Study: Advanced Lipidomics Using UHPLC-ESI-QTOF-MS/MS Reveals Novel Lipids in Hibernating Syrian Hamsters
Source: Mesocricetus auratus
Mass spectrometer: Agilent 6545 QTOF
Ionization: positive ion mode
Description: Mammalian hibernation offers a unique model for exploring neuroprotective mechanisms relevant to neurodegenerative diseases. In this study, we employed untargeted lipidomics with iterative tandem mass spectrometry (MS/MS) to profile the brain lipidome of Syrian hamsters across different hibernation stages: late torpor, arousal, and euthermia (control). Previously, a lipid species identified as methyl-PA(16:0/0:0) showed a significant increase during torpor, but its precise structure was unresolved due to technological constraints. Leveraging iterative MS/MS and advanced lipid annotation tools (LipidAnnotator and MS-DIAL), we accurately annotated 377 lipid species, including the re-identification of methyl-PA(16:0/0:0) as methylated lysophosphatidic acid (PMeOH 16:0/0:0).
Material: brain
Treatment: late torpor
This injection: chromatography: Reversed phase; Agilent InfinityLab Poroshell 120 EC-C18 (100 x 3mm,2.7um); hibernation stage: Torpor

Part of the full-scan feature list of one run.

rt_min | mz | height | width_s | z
13.88 | 875.780 | 8.4e3 | 12 | 1
13.88 | 967.828 | 5.3e3 | 10 | 1
13.89 | 989.806 | 6.9e3 | 5 | 1
14.03 | 817.667 | 3.9e3 | 10 | 1
14.04 | 837.766 | 3.3e4 | 9 | 1
14.04 | 796.739 | 1.2e4 | 9 | 1
14.04 | 801.694 | 5.1e3 | 8 | 1
14.06 | 941.827 | 8.6e3 | 8 | 1
14.08 | 915.812 | 7.0e3 | 12 | 1
14.09 | 863.781 | 1.4e4 | 12 | 1
14.09 | 889.796 | 1.1e4 | 12 | 1
14.09 | 822.754 | 4.9e3 | 11 | -
14.21 | 402.358 | 8.0e3 | 429 | -
14.26 | 877.796 | 7.0e3 | 16 | 1
14.29 | 851.781 | 2.2e4 | 14 | 1
14.29 | 810.754 | 7.9e3 | 15 | 1
14.31 | 903.812 | 3.9e3 | 15 | -
14.54 | 943.844 | 1.8e4 | 8 | 1
14.54 | 902.816 | 4.6e3 | 8 | -
14.56 | 917.828 | 1.4e4 | 9 | 1
14.58 | 865.797 | 4.6e4 | 9 | 1
14.58 | 824.770 | 1.4e4 | 9 | 1
14.58 | 891.812 | 1.2e4 | 10 | 1
14.58 | 829.725 | 5.9e3 | 8 | 1
14.59 | 845.699 | 5.2e3 | 9 | 1
14.89 | 879.812 | 9.2e3 | 17 | 1
15.14 | 505.387 | 4.1e3 | 422 | -
15.19 | 945.859 | 4.1e3 | 11 | 1
15.21 | 919.843 | 5.3e3 | 10 | 1
15.24 | 893.828 | 1.9e4 | 9 | 1
15.24 | 852.801 | 6.8e3 | 9 | 1
15.63 | 153.139 | 5.1e3 | 426 | -
15.69 | 184.170 | 4.4e3 | 385 | -
15.88 | 139.123 | 1.7e4 | 496 | -
15.91 | 213.009 | 7.8e3 | 350 | -
16.01 | 921.859 | 2.1e4 | 9 | 1
16.01 | 880.832 | 6.8e3 | 9 | 1
16.18 | 111.092 | 2.4e4 | 498 | -
16.23 | 326.378 | 4.0e3 | 423 | -
16.34 | 332.331 | 4.5e3 | 423 | -
